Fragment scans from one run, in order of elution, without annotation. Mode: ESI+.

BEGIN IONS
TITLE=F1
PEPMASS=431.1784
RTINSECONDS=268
431.178 999
124.937 135
287.063 126
185.115 42
288.066 11
142.948 7
425.161 5
END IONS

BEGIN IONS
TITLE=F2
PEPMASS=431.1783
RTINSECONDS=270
431.178 999
124.937 143
287.063 138
185.114 47
288.066 12
186.118 6
END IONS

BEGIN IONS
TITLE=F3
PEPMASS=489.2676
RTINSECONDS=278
489.267 999
265.080 54
487.265 51
158.965 33
END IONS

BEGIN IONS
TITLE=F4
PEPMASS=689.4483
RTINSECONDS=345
689.447 999
687.426 101
323.263 61
END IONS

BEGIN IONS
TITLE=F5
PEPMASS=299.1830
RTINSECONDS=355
284.297 999
299.185 816
88.076 783
106.086 655
70.066 332
240.271 326
253.174 253
258.278 250
84.962 235
END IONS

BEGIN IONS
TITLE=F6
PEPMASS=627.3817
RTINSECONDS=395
624.034 999
627.384 227
542.007 138
625.039 113
560.017 53
226.952 52
200.955 49
220.934 40
90.975 38
END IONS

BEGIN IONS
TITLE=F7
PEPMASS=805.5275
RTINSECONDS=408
805.530 999
226.954 47
90.977 33
803.519 32
324.004 27
END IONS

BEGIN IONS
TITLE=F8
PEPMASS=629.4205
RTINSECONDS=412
629.425 999
563.334 34
627.338 31
158.965 31
304.918 30
END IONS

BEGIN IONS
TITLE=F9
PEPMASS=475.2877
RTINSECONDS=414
475.287 999
227.201 200
228.205 39
472.794 10
93.071 9
END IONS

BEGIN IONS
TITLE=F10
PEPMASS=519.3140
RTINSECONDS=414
519.314 999
227.201 136
453.271 46
453.782 45
517.367 45
228.207 43
END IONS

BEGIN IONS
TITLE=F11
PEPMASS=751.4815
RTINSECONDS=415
751.482 999
END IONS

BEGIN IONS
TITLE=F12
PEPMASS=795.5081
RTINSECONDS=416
795.508 999
227.200 5
END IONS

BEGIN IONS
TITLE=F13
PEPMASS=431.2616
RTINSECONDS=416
431.261 999
227.201 669
90.977 206
158.965 182
429.321 175
228.205 147
309.275 116
133.087 82
145.020 72
89.061 69
END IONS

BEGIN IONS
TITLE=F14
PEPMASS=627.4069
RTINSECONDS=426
627.406 999
624.035 710
625.035 187
542.016 69
226.953 50
90.977 43
623.027 40
540.987 34
479.989 33
END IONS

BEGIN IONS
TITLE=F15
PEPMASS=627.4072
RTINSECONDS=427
624.031 999
627.410 552
625.034 142
226.951 115
542.017 79
480.001 53
218.919 49
541.006 48
END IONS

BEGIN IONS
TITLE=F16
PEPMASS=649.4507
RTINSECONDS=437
649.451 999
647.347 64
END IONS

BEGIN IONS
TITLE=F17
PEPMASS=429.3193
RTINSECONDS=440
429.319 999
311.293 295
312.299 79
90.976 65
158.964 36
128.953 28
226.951 19
END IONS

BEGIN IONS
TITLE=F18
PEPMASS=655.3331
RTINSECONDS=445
655.334 999
200.951 30
158.965 21
90.976 17
END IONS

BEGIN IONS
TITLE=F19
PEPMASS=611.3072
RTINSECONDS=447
611.305 999
609.338 232
200.952 150
226.950 24
END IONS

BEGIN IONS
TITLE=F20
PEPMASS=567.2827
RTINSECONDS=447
567.282 999
226.950 40
158.966 28
200.948 13
END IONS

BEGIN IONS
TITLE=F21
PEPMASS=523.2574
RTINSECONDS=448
523.255 999
194.934 37
END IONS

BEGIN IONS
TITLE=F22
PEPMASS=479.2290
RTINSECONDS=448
479.229 999
158.963 33
END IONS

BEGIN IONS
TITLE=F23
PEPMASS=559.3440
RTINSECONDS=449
559.347 999
END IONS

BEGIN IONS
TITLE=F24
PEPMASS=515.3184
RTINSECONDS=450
515.319 999
515.185 25
END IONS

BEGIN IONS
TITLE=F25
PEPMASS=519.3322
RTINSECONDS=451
519.331 999
516.318 60
190.923 36
END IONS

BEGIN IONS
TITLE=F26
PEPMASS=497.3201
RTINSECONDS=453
497.319 999
90.976 58
158.962 50
226.951 26
128.952 19
89.060 19
103.074 18
END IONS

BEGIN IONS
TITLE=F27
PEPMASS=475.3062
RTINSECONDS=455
475.305 999
200.951 82
147.106 40
158.963 32
END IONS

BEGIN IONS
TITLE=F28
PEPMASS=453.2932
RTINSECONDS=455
453.293 999
103.077 25
END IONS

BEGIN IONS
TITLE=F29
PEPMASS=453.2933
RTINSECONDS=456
453.293 999
451.296 36
END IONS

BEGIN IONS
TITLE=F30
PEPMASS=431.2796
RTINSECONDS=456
431.279 999
158.964 180
90.979 85
429.312 57
311.297 37
END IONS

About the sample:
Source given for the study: Marine Sediment
Instrument: impact
This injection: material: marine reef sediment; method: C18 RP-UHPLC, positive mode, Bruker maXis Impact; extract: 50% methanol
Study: SEED Sediment Samples Dec 2018
